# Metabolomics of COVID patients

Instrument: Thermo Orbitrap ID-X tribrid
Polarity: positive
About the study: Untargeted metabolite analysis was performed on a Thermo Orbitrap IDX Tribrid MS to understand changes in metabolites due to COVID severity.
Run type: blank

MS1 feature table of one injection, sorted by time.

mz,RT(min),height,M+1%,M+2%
88.0760,0.60,4.9e5,-,-
76.9535,0.60,4.7e5,-,-
79.0215,0.62,4.3e5,-,-
130.9654,0.63,1.4e6,-,-
116.9664,0.63,1.3e6,-,-
120.9432,0.63,1.1e6,-,-
100.9322,0.63,1.9e5,-,-
126.9507,0.64,2.1e5,-,-
78.9489,0.64,1.9e5,-,-
271.8733,0.65,1.4e5,-,-
74.9530,0.67,5.0e5,-,-
90.9480,0.68,2.1e6,-,-
89.9401,0.69,2.2e6,-,-
122.9386,0.69,5.2e5,-,-
86.9930,0.69,1.4e6,-,-
72.9374,0.69,1.4e6,-,-
105.0036,0.69,4.5e5,-,-
88.9905,0.70,5.8e5,-,-
75.9456,0.70,4.6e5,-,-
102.9484,0.70,1.7e5,-,-
68.9824,0.71,1.7e6,-,-
132.9984,0.71,1.2e6,-,-
114.9879,0.71,3.1e6,-,-
177.9564,0.71,1.4e6,2,-
107.0010,0.71,7.4e5,-,-
206.4282,0.71,1.5e5,29,-
113.9405,0.72,1.5e5,-,-
159.9460,0.73,1.6e6,-,-
92.9484,0.73,3.2e5,-,-
141.9354,0.73,2.5e5,-,-
221.9310,0.73,2.2e5,-,-
262.8948,0.73,2.0e5,-,-
93.9562,0.73,1.9e5,-,-
231.9154,0.73,1.8e5,-,-
160.9461,0.73,1.7e5,-,-
240.9311,0.73,1.6e5,-,-
186.9181,0.73,1.5e5,-,-
139.9516,0.73,2.4e6,-,-
138.9538,0.73,2.0e6,-,-
235.9215,0.73,1.7e6,11,14
78.9489,0.73,1.5e6,-,-
93.9462,0.73,1.3e6,-,-
140.9492,0.73,7.6e5,-,-
75.9357,0.73,6.5e5,-,-
69.9832,0.73,6.5e5,-,-
77.9411,0.73,6.3e5,-,-
135.9566,0.73,5.4e5,-,-
124.9362,0.73,4.9e5,-,-
103.9305,0.73,4.9e5,-,-
101.0086,0.73,3.6e5,-,-
168.9441,0.73,3.6e5,-,-
233.8884,0.73,3.1e5,-,-
269.8718,0.73,2.9e5,-,-
200.9733,0.73,2.8e5,-,-
265.8657,0.73,2.8e5,-,-
284.8742,0.73,2.7e5,-,-
253.9320,0.73,2.6e5,-,-
80.9465,0.73,2.6e5,-,-
217.9109,0.73,2.6e5,-,-
252.8590,0.73,2.1e5,-,-
94.9640,0.73,1.9e5,-,-
74.9378,0.73,1.7e5,-,-
119.0191,0.73,1.7e5,-,-
218.9839,0.73,1.6e5,-,-
129.0147,0.73,1.5e5,-,-
144.9570,0.73,1.5e5,-,-
148.9381,0.74,2.1e6,3,36
167.9465,0.74,1.2e6,-,-
166.9487,0.74,9.8e5,-,-
115.9886,0.74,5.2e5,8,-
249.9259,0.74,4.5e5,16,12
270.8697,0.74,4.0e5,-,-
133.9992,0.74,3.8e5,10,-
134.9588,0.74,3.2e5,-,-
234.9237,0.74,3.1e5,-,-
251.8612,0.74,2.4e5,-,-
99.0035,0.74,2.4e5,-,-
204.9287,0.74,2.1e5,22,-
151.0089,0.74,2.0e5,-,-
283.8764,0.74,1.7e5,-,-
347.1342,0.74,1.6e5,-,-
232.9233,0.74,1.4e5,-,-
94.9438,0.74,1.4e5,-,-
266.8636,0.75,2.8e5,-,-
132.9984,0.76,3.2e6,-,-
220.8685,0.76,1.5e5,-,-
74.0967,0.79,4.6e5,-,-
74.9531,0.79,4.6e5,-,-
122.9386,0.80,1.1e6,-,-
193.1313,0.80,2.2e5,-,-
107.9507,0.81,3.3e6,-,-
74.9531,0.83,5.3e5,-,-
223.9073,0.83,4.9e5,-,-
107.9507,0.84,3.0e6,-,-
195.9123,0.84,1.6e6,-,-
231.9335,0.84,4.5e5,-,-
263.9054,0.84,3.7e5,-,-
185.9279,0.84,3.5e5,-,-
227.9386,0.84,2.4e5,-,-
211.9276,0.84,2.3e5,-,-
